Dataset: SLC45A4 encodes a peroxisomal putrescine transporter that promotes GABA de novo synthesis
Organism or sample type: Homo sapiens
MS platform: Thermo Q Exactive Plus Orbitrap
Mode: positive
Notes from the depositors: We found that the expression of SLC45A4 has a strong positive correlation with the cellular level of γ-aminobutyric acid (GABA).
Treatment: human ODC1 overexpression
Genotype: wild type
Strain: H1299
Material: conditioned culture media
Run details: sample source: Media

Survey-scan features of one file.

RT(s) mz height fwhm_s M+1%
370 724.988 2.6e5 5 -
370 705.956 2.2e5 9 -
370 934.967 1.9e5 6 -
370 984.926 1.8e5 4 -
370 867.482 1.8e5 2 -
370 845.024 1.7e5 5 -
370 252.981 1.7e5 9 -
370 229.025 1.5e5 10 -
370 993.009 1.3e5 2 -
370 420.994 1.2e5 4 -
371 656.914 2.7e5 6 -
371 173.983 1.7e5 10 -
371 604.434 1.7e5 5 -
371 943.923 1.7e5 6 -
371 82.027 1.5e5 12 -
371 530.982 1.2e5 4 -
371 308.991 1.2e5 7 -
371 584.976 1.1e5 2 -
371 287.146 1.1e5 6 -
371 246.951 1.6e5 10 -
371 989.985 1.5e5 2 -
371 510.938 2.7e5 7 -
371 695.967 2.7e5 5 -
371 498.957 2.4e5 9 -
371 720.015 2.2e5 4 -
371 871.951 2.1e5 4 -
371 631.004 2.1e5 3 -
371 879.464 2.0e5 5 -
371 777.970 1.9e5 7 -
371 756.958 1.7e5 3 -
371 690.938 1.5e5 8 -
371 754.008 1.2e5 2 -
372 623.954 2.6e5 8 -
372 813.998 2.6e5 4 -
372 461.995 2.5e5 9 -
372 763.022 2.4e5 6 -
372 498.990 2.4e5 5 -
372 727.438 2.3e5 7 -
372 556.009 2.1e5 3 -
372 838.461 2.1e5 6 58
372 773.498 2.0e5 4 -
372 818.971 2.0e5 4 -
372 748.949 1.9e5 5 -
372 106.046 1.9e5 10 -
372 891.443 1.7e5 4 -
372 859.973 1.7e5 4 -
372 284.994 1.6e5 7 -
372 914.901 1.5e5 2 -
372 570.959 1.5e5 6 -
372 682.973 1.4e5 5 -
372 755.000 1.3e5 3 -
372 790.915 1.2e5 3 -
372 111.056 1.1e5 3 -
372 785.480 2.8e5 6 -
372 569.969 2.8e5 2 -
372 736.968 2.7e5 2 -
372 768.438 2.7e5 6 -
372 683.986 2.5e5 5 -
372 350.793 2.2e5 5 -
372 765.989 2.1e5 4 -
372 902.922 2.1e5 7 49
372 465.208 2.0e5 17 -
372 404.973 1.6e5 6 -
372 486.976 1.4e5 3 -
372 520.483 1.4e5 5 -
372 745.614 1.4e5 9 -
372 686.436 2.4e5 8 -
372 960.964 2.3e5 5 -
372 436.013 2.1e5 7 -
372 708.913 2.0e5 7 -
372 645.435 2.0e5 5 -
372 574.911 1.7e5 9 -
372 493.014 1.6e5 12 -
372 432.719 1.4e5 5 -
372 797.962 1.2e5 3 -
372 304.008 1.2e5 11 -
372 343.154 1.1e5 2 -
372 861.920 2.3e5 6 -
372 855.001 1.9e5 5 91
372 672.997 1.9e5 8 -
372 148.023 1.7e5 10 -
372 377.946 1.7e5 7 -
373 756.458 2.8e5 6 -
373 615.913 2.5e5 4 -
373 870.939 2.3e5 10 -
373 130.958 2.2e5 15 -
373 832.900 2.2e5 9 -
373 435.988 1.6e5 9 -
373 932.444 1.6e5 4 -
373 333.955 1.4e5 6 -
373 284.948 1.1e5 2 -
373 697.915 2.7e5 7 -
373 604.923 2.5e5 10 -
373 408.960 2.0e5 9 -
373 353.976 1.5e5 9 -
373 690.968 1.1e5 3 -
373 331.209 1.6e5 17 -
374 810.917 2.2e5 9 -
374 351.214 1.8e5 4 -
374 756.950 1.6e5 8 -
374 872.918 1.6e5 5 -
374 610.962 1.1e5 2 -
374 951.965 9.9e4 3 -
374 120.987 9.7e4 6 -
374 446.956 2.8e5 14 -
374 820.919 2.6e5 3 -
374 646.912 2.5e5 12 -
374 271.981 2.4e5 9 -
374 592.940 2.3e5 7 -
374 633.942 2.3e5 2 -
374 750.897 2.1e5 8 -
374 686.925 1.8e5 7 -
374 481.917 1.6e5 3 -
374 287.146 1.4e5 8 -
374 487.189 1.3e5 2 -
374 191.115 1.2e5 5 -
374 345.988 9.6e4 6 -
374 438.942 2.3e5 16 -
374 533.909 2.0e5 10 -
374 952.942 1.8e5 11 -
374 599.993 1.8e5 8 -
374 668.894 1.8e5 3 -
374 437.236 1.5e5 13 -
374 104.009 1.2e5 8 -
374 212.004 9.9e4 7 -
375 602.948 2.4e5 8 -
375 168.147 2.4e5 2 -
375 338.108 1.4e5 10 -
375 256.962 1.2e5 4 -
375 323.003 8.9e4 9 -
375 189.970 2.6e5 14 -
375 790.916 1.3e5 4 -
375 277.127 1.3e5 3 -
375 586.891 1.3e5 6 -
375 385.210 1.1e5 5 -
375 608.936 1.0e5 2 -
375 632.928 1.0e5 7 -
375 730.895 9.8e4 6 -
375 511.928 9.6e4 2 -
375 482.906 1.5e5 6 -
375 197.090 1.2e5 6 -
375 169.980 1.1e5 10 -
375 300.113 7.9e4 2 -
375 218.108 2.6e5 12 -
375 321.950 2.4e5 8 -
375 626.910 2.2e5 8 -
375 492.908 1.7e5 5 -
375 438.917 1.5e5 8 -
375 277.090 1.4e5 1 -
375 648.891 1.3e5 4 -
375 532.953 1.1e5 6 -
375 710.891 8.9e4 5 -
375 519.969 8.3e4 4 -
375 268.915 8.2e4 5 -
376 269.136 2.7e5 3 -
376 739.907 1.9e5 3 -
376 156.042 1.7e5 2 -
376 189.074 1.5e5 6 -
376 954.921 1.1e5 3 -
376 599.854 1.6e5 11 -
376 175.009 8.9e4 4 -
376 271.116 7.7e4 3 -
376 564.910 1.9e5 8 -
376 233.100 1.6e5 7 -
376 177.038 1.2e5 6 -
376 534.899 9.7e4 3 -
377 177.135 2.4e5 4 -
377 399.178 1.2e5 2 -
377 696.958 8.6e4 2 -
377 481.262 8.0e4 5 -
377 186.916 2.7e5 2 -
377 284.948 1.1e5 7 -
377 263.985 9.1e4 7 -
377 243.120 9.1e4 7 -
377 450.949 8.2e4 7 -
378 233.079 2.1e5 8 -
378 544.907 2.0e5 9 -
378 546.886 1.5e5 8 -
378 356.913 1.4e5 7 -
378 245.136 1.4e5 7 -
378 422.885 1.3e5 8 -
378 317.209 1.3e5 7 -
378 313.235 1.3e5 7 -
378 363.961 1.3e5 6 -
378 237.968 1.1e5 12 -
378 427.991 9.4e4 5 -
378 630.867 9.3e4 7 -
378 403.953 7.3e4 4 -
378 377.215 6.9e4 10 -
378 400.904 2.3e5 8 -
378 628.888 1.5e5 6 -
378 172.058 1.5e5 9 -
378 484.886 1.3e5 5 -
378 201.110 9.2e4 3 -
378 632.847 8.4e4 5 -
378 329.168 7.8e4 6 -
378 306.160 7.4e4 2 -
378 242.962 7.3e4 6 -
378 208.939 7.3e4 7 -
378 227.187 7.0e4 4 -
